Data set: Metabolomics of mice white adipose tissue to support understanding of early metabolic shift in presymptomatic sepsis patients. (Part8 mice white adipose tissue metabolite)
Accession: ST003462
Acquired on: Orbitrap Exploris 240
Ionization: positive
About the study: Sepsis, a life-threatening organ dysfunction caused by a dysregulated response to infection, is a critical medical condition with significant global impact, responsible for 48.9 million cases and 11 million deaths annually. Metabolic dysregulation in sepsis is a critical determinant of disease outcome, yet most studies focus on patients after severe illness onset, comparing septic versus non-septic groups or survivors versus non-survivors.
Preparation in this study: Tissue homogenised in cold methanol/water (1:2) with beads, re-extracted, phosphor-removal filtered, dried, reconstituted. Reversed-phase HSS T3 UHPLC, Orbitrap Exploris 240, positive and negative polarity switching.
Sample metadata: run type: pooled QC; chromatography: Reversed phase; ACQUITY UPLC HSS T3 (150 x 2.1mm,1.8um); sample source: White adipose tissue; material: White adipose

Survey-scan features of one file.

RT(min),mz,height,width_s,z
5.57,100.076,2.1e5,30,-
5.57,487.257,1.6e5,3,-
5.58,208.133,2.6e5,5,-
5.58,399.193,2.0e5,4,-
5.58,604.331,1.7e5,3,-
5.58,453.751,1.2e5,3,-
5.58,103.054,1.1e5,3,-
5.58,497.259,9.4e4,3,-
5.59,249.127,7.0e5,3,-
5.59,80.049,6.0e5,127,-
5.59,384.772,5.9e5,3,2
5.59,418.753,3.1e5,3,-
5.59,389.251,3.0e5,3,1
5.59,373.256,1.1e5,3,-
5.60,256.850,1.4e5,3,-
5.60,417.246,1.1e5,3,-
5.60,555.307,8.2e4,2,-
5.61,300.217,3.7e5,3,-
5.61,221.170,3.2e5,3,-
5.61,542.330,8.4e4,3,-
5.62,545.306,3.4e5,3,3
5.62,260.160,2.8e5,3,-
5.62,222.149,2.3e5,4,-
5.62,380.709,1.0e5,3,-
5.63,480.257,2.7e5,3,-
5.63,264.159,1.3e5,3,-
5.63,203.139,1.2e5,3,-
5.63,136.112,7.6e4,10,-
5.65,253.118,5.7e5,3,-
5.66,295.129,4.8e5,3,-
5.66,785.286,1.3e5,3,3
5.66,315.706,9.2e4,3,-
5.67,281.150,7.9e5,3,1
5.67,212.149,1.4e5,3,-
5.67,785.452,1.4e5,4,-
5.67,785.787,9.2e4,3,-
5.68,217.105,5.4e5,3,-
5.68,177.112,5.0e5,3,-
5.68,475.312,3.3e5,3,2
5.68,398.141,2.7e5,3,-
5.68,265.645,1.9e5,3,-
5.68,127.075,1.3e5,3,-
5.68,180.102,8.9e4,7,-
5.68,673.676,8.7e4,3,-
5.69,494.261,4.2e5,3,-
5.69,241.215,3.3e5,3,-
5.69,377.146,2.0e5,3,-
5.69,137.046,1.5e5,4,-
5.69,359.240,1.1e5,3,-
5.70,437.251,4.1e5,4,-
5.70,494.746,3.6e5,3,2
5.70,395.895,1.2e5,3,-
5.71,318.191,8.7e4,3,-
5.71,402.271,8.2e4,3,-
5.73,306.197,1.9e5,3,-
5.73,286.182,1.8e5,2,-
5.73,263.889,1.3e5,51,-
5.73,233.149,1.1e5,3,-
5.73,532.144,9.2e4,3,-
5.74,203.139,5.5e5,4,-
5.74,246.145,4.9e5,3,-
5.74,321.882,2.4e5,3,3
5.74,481.798,2.1e5,3,-
5.74,321.535,1.8e5,3,-
5.74,229.118,9.9e4,4,-
5.75,256.850,7.3e5,3,3
5.75,380.193,3.3e5,3,-
5.75,373.281,1.7e5,3,-
5.75,250.144,7.7e4,10,-
5.76,300.202,2.9e5,3,-
5.76,372.170,2.4e5,3,-
5.76,283.175,1.8e5,3,-
5.76,293.191,1.7e5,3,-
5.76,264.188,1.3e5,3,-
5.76,558.325,1.3e5,3,-
5.76,505.256,1.0e5,3,2
5.76,494.766,7.1e4,3,-
5.77,528.994,1.7e5,3,3
5.77,281.150,1.7e5,3,-
5.77,346.222,1.6e5,3,-
5.79,664.786,4.9e5,4,2
5.79,595.325,2.1e5,3,2
5.79,261.145,1.1e5,3,-
5.79,499.984,8.6e4,3,-
5.80,237.123,7.6e5,3,1
5.80,202.107,7.2e5,3,-
5.80,90.055,4.5e5,3,-
5.80,243.134,3.8e5,3,-
5.80,242.150,3.5e5,3,-
5.80,184.097,2.3e5,3,-
5.80,258.074,1.3e5,3,-
5.80,265.196,1.2e5,3,-
5.80,246.114,9.9e4,3,-
5.80,282.142,7.5e4,3,-
5.81,269.159,4.6e5,6,1
5.81,240.079,2.9e5,3,-
5.81,393.253,1.5e5,3,-
5.81,379.197,1.2e5,3,-
5.81,384.115,1.1e5,3,-
5.82,206.139,3.7e5,4,-
